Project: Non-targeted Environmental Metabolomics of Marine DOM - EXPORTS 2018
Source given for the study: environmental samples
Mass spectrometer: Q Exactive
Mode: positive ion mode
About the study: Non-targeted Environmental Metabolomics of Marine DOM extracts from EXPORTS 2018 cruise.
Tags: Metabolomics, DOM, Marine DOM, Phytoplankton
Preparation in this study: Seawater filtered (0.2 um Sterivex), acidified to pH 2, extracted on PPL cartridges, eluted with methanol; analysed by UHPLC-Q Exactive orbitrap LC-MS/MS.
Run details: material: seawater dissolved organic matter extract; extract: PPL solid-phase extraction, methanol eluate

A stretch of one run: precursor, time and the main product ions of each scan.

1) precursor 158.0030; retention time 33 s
#m/z (Th)	Rel. Int.
78.9973	93
97.0077	390
106.9921	477
125.0026	1000
130.0170	53

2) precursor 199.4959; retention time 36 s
#m/z (Th)	Rel. Int.
82.9452	72
84.9598	99
86.9928	60
100.0244	170
105.0035	128
110.0088	69
128.0194	1000
129.0201	54
146.0299	171
154.0118	82
173.9768	55
185.9857	269
187.9880	67
196.9931	247

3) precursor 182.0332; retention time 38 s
#m/z (Th)	Rel. Int.
99.9799	86
117.9905	1000
136.0011	943
141.0064	128
159.0171	128

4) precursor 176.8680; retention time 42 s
#m/z (Th)	Rel. Int.
76.9282	59
80.9481	1000
82.9451	406
121.9852	203
136.0012	102
139.9957	224
154.0116	137

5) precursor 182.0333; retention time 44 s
#m/z (Th)	Rel. Int.
99.9799	94
117.9906	1000
136.0012	968
141.0065	128
159.0172	133

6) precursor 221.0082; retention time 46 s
#m/z (Th)	Rel. Int.
82.0140	94
100.0244	424
118.0349	127
179.9813	935
197.9918	1000
202.9972	82
221.0079	53

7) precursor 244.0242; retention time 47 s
#m/z (Th)	Rel. Int.
82.0140	75
100.0245	338
118.0350	97
179.9813	1000
197.9919	977
202.9973	154
221.0081	94

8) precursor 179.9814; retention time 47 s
#m/z (Th)	Rel. Int.
82.0140	122
100.0245	1000
118.0350	364
120.8787	53
174.9758	44
179.9812	544

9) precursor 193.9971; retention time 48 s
#m/z (Th)	Rel. Int.
82.0140	151
100.0244	1000
118.0350	322
127.0389	46
130.0170	93
161.9403	44
179.9512	102
179.9813	761
188.9911	113

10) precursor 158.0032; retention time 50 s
#m/z (Th)	Rel. Int.
78.9973	87
84.9599	82
97.0077	364
106.9921	480
125.0027	1000

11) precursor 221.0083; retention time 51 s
#m/z (Th)	Rel. Int.
82.0140	102
100.0244	391
118.0351	120
179.9813	1000
197.9919	977
202.9974	88
221.0085	41

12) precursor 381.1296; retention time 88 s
#m/z (Th)	Rel. Int.
289.1169	80
317.1121	196
319.1282	83
321.1075	109
335.0820	96
335.1231	214
345.1064	215
346.0944	113
363.0780	100
363.1186	645
363.1561	110
364.1054	201
364.1500	85
381.1290	1000

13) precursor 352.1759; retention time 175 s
#m/z (Th)	Rel. Int.
201.0903	174
215.1065	209
243.1002	215
271.0980	165
289.1122	313
291.1339	161
292.0823	453
307.1260	398
317.1078	295
318.0983	182
335.0844	271
335.1221	1000
335.1603	333
336.1094	352

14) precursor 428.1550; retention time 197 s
#m/z (Th)	Rel. Int.
301.1072	304
319.1179	265
329.1020	423
329.1387	311
347.1128	601
347.1496	214
357.1338	229
365.1233	496
375.1075	609
375.1452	411
393.1155	1000
393.1563	276
411.1291	620
428.1521	555

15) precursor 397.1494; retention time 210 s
#m/z (Th)	Rel. Int.
215.1070	414
227.1065	445
259.0969	428
287.1285	565
315.1234	780
333.0971	529
333.1351	838
343.1187	576
351.1089	432
361.1296	753
362.1260	571
379.0973	686
379.1476	1000
380.1364	764

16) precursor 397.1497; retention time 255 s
#m/z (Th)	Rel. Int.
227.1066	448
241.1231	383
269.1174	414
273.1123	522
287.1276	625
315.1228	844
333.1339	1000
343.1182	442
351.1465	388
361.1295	943
362.1262	436
379.1371	775
380.1337	619
397.1463	716

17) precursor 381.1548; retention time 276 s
#m/z (Th)	Rel. Int.
229.1224	320
243.1380	274
253.1224	281
257.1170	358
271.1328	518
289.1439	337
299.1277	550
317.1387	768
327.1223	311
335.1503	419
345.1339	655
363.1452	1000
364.1374	323
381.1571	857

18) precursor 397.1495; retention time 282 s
#m/z (Th)	Rel. Int.
229.1220	423
273.1121	500
287.1277	641
315.1223	863
315.1589	475
333.1335	1000
351.1443	473
361.1284	861
361.1651	442
362.1256	559
362.1703	409
379.1354	872
380.1320	463
397.1462	708

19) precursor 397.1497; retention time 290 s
#m/z (Th)	Rel. Int.
245.1169	413
273.1121	469
287.1277	590
315.1227	828
315.1592	507
333.1329	990
351.1444	475
361.1256	645
361.1684	430
362.1252	416
362.1693	452
379.1355	1000
380.1339	497
397.1458	791

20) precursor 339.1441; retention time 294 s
#m/z (Th)	Rel. Int.
111.0805	676
139.0501	419
173.0962	387
187.1118	463
215.1067	448
229.1226	646
233.1168	442
247.1330	416
257.1175	552
275.1277	915
293.1385	856
303.1227	771
303.1590	398
321.1339	1000

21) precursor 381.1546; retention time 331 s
#m/z (Th)	Rel. Int.
215.1069	349
229.1228	384
243.1384	344
257.1171	369
271.1330	528
275.1279	356
289.1432	381
299.1281	500
317.1383	837
335.1492	486
345.1333	559
363.1438	813
363.1824	453
381.1506	1000

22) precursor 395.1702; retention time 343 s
#m/z (Th)	Rel. Int.
171.1169	303
229.1230	334
243.1385	400
271.1327	376
285.1485	584
299.1275	324
313.1432	601
331.1542	829
341.1379	353
349.1642	410
359.1490	797
377.1595	831
378.1593	438
395.1731	1000

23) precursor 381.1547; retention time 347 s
#m/z (Th)	Rel. Int.
229.1225	396
243.1380	403
271.1330	527
289.1430	436
299.1284	524
299.1643	509
317.1383	725
317.1746	480
335.1488	629
345.1328	601
345.1709	497
363.1433	860
363.1818	505
381.1501	1000

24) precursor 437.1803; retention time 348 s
#m/z (Th)	Rel. Int.
89.0599	391
117.0545	690
267.1378	385
309.1483	360
313.1427	365
327.1597	399
337.1430	377
341.1377	369
355.1538	569
373.1646	1000
391.1737	355
401.1539	580
419.1700	961
420.1628	376

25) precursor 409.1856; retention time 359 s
#m/z (Th)	Rel. Int.
285.1481	585
299.1643	540
303.1588	459
317.1748	414
327.1596	929
345.1327	375
345.1702	910
355.1542	417
363.1822	406
373.1646	928
374.1660	661
391.1371	551
391.1790	1000
392.1779	538

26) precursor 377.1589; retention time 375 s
#m/z (Th)	Rel. Int.
253.1233	73
267.1371	68
269.1536	72
271.1329	80
285.1484	112
295.1324	76
313.1432	191
313.1802	90
317.1379	78
331.1538	184
341.1381	118
359.1482	269
359.1870	126
377.1574	1000

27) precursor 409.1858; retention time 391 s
#m/z (Th)	Rel. Int.
161.0963	203
257.1539	208
285.1484	261
299.1646	313
317.1379	204
327.1588	344
331.1544	265
345.1697	462
363.1840	272
373.1645	392
374.1654	324
391.1761	602
392.1775	278
409.1894	1000

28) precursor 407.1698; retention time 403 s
#m/z (Th)	Rel. Int.
157.1017	101
283.1324	85
283.1689	90
315.1589	91
325.1419	95
325.1797	115
329.1428	89
343.1547	150
343.1898	134
361.1630	111
371.1878	145
389.1543	234
389.2037	129
407.1663	1000

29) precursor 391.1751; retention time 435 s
#m/z (Th)	Rel. Int.
119.0856	80
121.1013	87
149.0235	918
167.0342	125
281.1544	89
313.1808	89
327.1590	156
327.1957	84
345.1694	141
355.1534	158
355.1922	121
373.1638	268
373.2029	156
391.1729	1000

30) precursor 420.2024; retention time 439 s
#m/z (Th)	Rel. Int.
95.0856	395
107.0857	509
119.0853	476
123.0805	498
161.0964	502
199.1117	401
329.1755	449
343.1537	475
357.1719	678
375.1800	543
385.1627	582
385.2021	458
403.1689	1000
403.2140	520

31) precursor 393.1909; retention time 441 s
#m/z (Th)	Rel. Int.
95.0856	214
123.0802	191
269.1534	203
297.1489	235
311.1639	289
315.1585	243
329.1747	429
333.1714	223
347.1858	350
357.1697	273
358.1727	195
375.1798	509
376.1806	263
393.1949	1000

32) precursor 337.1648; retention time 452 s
#m/z (Th)	Rel. Int.
119.0859	223
231.1378	280
245.1545	258
255.1386	193
259.1337	232
273.1483	388
277.1434	196
291.1592	410
301.1432	277
301.1794	326
319.1534	514
319.1905	359
320.1555	198
337.1626	1000

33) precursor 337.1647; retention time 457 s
#m/z (Th)	Rel. Int.
121.1013	199
159.1166	223
231.1389	196
245.1539	282
259.1324	200
273.1501	400
273.1802	319
291.1590	312
301.1434	281
301.1800	354
319.1537	462
319.1902	480
320.1569	338
337.1627	1000

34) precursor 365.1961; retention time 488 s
#m/z (Th)	Rel. Int.
123.0804	224
217.1230	206
273.1851	252
283.1708	302
287.1642	224
301.1798	420
305.1741	235
319.1905	253
329.1757	317
330.1773	250
347.1484	247
347.1844	438
348.1887	340
365.1986	1000

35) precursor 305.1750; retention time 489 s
#m/z (Th)	Rel. Int.
121.1012	192
145.1018	220
157.1013	206
159.1169	265
171.1176	235
187.1114	193
203.1065	230
231.1013	214
241.1591	358
245.1535	319
259.1695	538
269.1544	284
287.1643	816
305.1726	1000

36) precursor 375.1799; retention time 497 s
#m/z (Th)	Rel. Int.
95.0856	71
123.0804	80
161.0600	68
270.2426	95
283.1696	78
297.1500	78
311.1648	83
329.1774	111
331.1902	61
339.1583	62
339.1976	65
357.1684	144
357.2047	118
375.1780	1000

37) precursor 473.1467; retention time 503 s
#m/z (Th)	Rel. Int.
107.0856	41
123.0419	206
137.0572	62
181.0839	45
195.0992	43
197.0784	69
209.0783	47
211.0938	36
223.0944	41
409.1746	808
429.2198	47
437.1973	35
455.2033	44
473.1475	1000

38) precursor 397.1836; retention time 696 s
#m/z (Th)	Rel. Int.
121.0624	106
123.0416	507
137.0572	187
179.0679	107
181.0824	81
193.0835	300
195.0990	97
207.0998	145
209.0786	1000
237.1099	590
267.1204	246
323.1455	106
365.1559	86
397.1801	871

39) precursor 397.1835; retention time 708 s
#m/z (Th)	Rel. Int.
121.0625	115
123.0417	473
123.0807	73
137.0574	167
179.0681	102
179.1046	77
181.0836	91
193.0836	260
207.0993	157
209.0786	1000
237.1100	571
267.1206	230
323.1456	105
397.1808	820

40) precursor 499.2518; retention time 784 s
#m/z (Th)	Rel. Int.
90.9767	1000
158.9642	762
226.9517	656

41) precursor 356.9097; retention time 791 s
#m/z (Th)	Rel. Int.
90.9767	1000
220.9347	799
288.9221	331

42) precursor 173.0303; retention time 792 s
#m/z (Th)	Rel. Int.
99.0033	98
122.0193	587
132.0036	183
149.9405	89
150.0142	1000
173.0302	48

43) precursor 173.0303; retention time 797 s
#m/z (Th)	Rel. Int.
99.0033	101
122.0192	589
132.0036	182
149.9405	118
150.0142	1000

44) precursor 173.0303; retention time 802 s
#m/z (Th)	Rel. Int.
90.9033	55
99.0033	94
122.0193	538
131.9298	49
132.0036	167
149.9405	176
150.0143	1000

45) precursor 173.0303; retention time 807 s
#m/z (Th)	Rel. Int.
90.9033	89
99.0033	104
122.0193	544
131.9299	80
132.0036	180
149.9405	294
150.0143	1000
